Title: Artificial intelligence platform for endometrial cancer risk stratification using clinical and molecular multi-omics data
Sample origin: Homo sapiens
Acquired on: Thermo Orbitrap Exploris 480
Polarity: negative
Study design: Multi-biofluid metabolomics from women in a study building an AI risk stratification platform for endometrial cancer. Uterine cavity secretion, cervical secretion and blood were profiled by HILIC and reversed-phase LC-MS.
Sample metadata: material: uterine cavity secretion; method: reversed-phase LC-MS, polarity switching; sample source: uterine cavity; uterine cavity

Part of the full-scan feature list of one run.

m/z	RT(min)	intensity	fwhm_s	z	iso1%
302.660	6.49	8.6e5	6	2	31
597.235	6.49	6.3e5	6	1	45
438.226	6.49	4.6e5	3	-	-
197.118	6.50	9.7e5	3	-	-
606.118	6.50	8.5e5	4	1	33
293.176	6.50	7.9e5	4	-	-
588.108	6.50	5.8e5	4	1	41
358.148	6.50	5.6e5	3	-	-
229.144	6.51	2.8e6	4	1	12
355.174	6.51	1.7e6	3	1	17
188.111	6.51	1.2e6	5	-	-
167.144	6.51	4.9e5	4	-	-
353.233	6.52	1.3e6	6	1	21
199.134	6.52	1.1e6	4	1	15
351.217	6.52	8.8e5	6	1	22
115.921	6.53	4.1e6	5	-	-
129.092	6.53	1.7e6	5	1	7
653.223	6.53	1.4e6	6	-	-
545.204	6.53	9.5e5	5	-	-
246.075	6.53	9.4e5	10	2	23
411.236	6.54	1.7e6	4	1	27
556.233	6.56	5.7e5	5	1	40
267.114	6.57	9.1e5	4	-	-
263.628	6.57	7.7e5	6	2	38
448.307	6.60	2.9e6	5	1	32
645.256	6.60	1.6e6	9	1	46
274.193	6.60	1.0e6	3	-	-
507.083	6.60	6.8e5	5	-	-
667.238	6.60	4.9e5	7	-	-
151.113	6.61	3.5e6	3	1	10
346.052	6.61	2.7e6	4	1	16
425.080	6.61	2.2e6	5	1	20
465.249	6.61	2.2e6	4	1	37
329.062	6.61	1.7e6	3	1	13
297.051	6.61	1.3e6	4	-	-
319.033	6.61	1.2e6	5	-	-
369.228	6.61	1.0e6	37	1	33
177.092	6.61	9.9e5	4	-	-
277.048	6.61	9.2e5	4	-	-
221.082	6.61	7.5e5	4	-	-
428.055	6.61	7.0e5	4	-	-
321.083	6.61	6.7e5	3	-	-
829.201	6.61	6.5e5	2	-	-
371.244	6.61	6.4e5	24	-	-
630.115	6.61	6.1e5	3	-	-
237.113	6.61	6.0e5	4	-	-
359.051	6.61	5.7e5	3	-	-
299.048	6.61	4.3e5	4	-	-
298.166	6.62	1.1e6	3	-	-
609.196	6.62	1.1e6	5	1	36
321.095	6.62	7.7e5	3	-	-
411.065	6.62	5.7e5	4	-	-
337.061	6.62	5.2e5	3	-	-
176.144	6.63	1.2e6	3	-	-
219.103	6.63	6.7e5	3	-	-
211.134	6.64	4.0e6	4	-	-
253.144	6.64	3.0e6	4	1	15
141.092	6.64	2.1e6	7	-	-
241.144	6.64	1.4e6	5	1	22
197.155	6.64	8.1e5	6	-	-
167.144	6.64	4.7e5	4	-	-
209.155	6.65	4.7e6	4	1	14
223.134	6.65	2.2e6	4	1	12
647.235	6.65	1.6e6	6	1	41
303.218	6.65	6.0e5	4	-	-
239.128	6.65	5.4e5	9	-	-
338.122	6.65	5.3e5	3	-	-
669.218	6.65	4.9e5	5	-	-
221.118	6.66	1.8e6	3	-	-
497.275	6.66	4.9e5	5	-	-
257.176	6.66	4.8e5	5	-	-
70.138	6.67	2.1e6	3	-	-
511.291	6.67	2.1e6	5	1	28
211.095	6.67	1.0e6	4	-	-
229.054	6.67	8.2e5	4	-	-
432.193	6.67	6.1e5	9	-	-
256.192	6.67	5.7e5	4	-	-
211.036	6.67	4.8e5	5	-	-
249.098	6.67	4.3e5	4	-	-
613.359	6.69	3.1e6	4	1	32
309.156	6.69	2.6e6	5	1	17
567.317	6.69	1.0e6	4	1	35
70.139	6.70	4.6e6	3	-	-
78.959	6.70	2.6e6	3	-	-
70.250	6.70	1.5e6	4	-	-
365.151	6.70	1.1e6	3	1	19
675.204	6.70	1.0e6	5	1	31
493.097	6.70	9.1e5	5	1	27
738.200	6.70	8.8e5	5	1	39
321.161	6.70	8.5e5	4	-	-
351.145	6.70	8.4e5	4	-	-
471.115	6.70	8.1e5	4	1	29
405.143	6.70	7.4e5	5	-	-
72.581	6.70	7.3e5	4	-	-
716.218	6.70	6.9e5	5	1	49
610.359	6.70	6.4e5	4	-	-
721.210	6.70	4.5e5	4	1	39
711.182	6.70	4.4e5	3	1	45
337.156	6.71	3.3e6	4	1	22
207.103	6.71	2.8e6	4	1	12
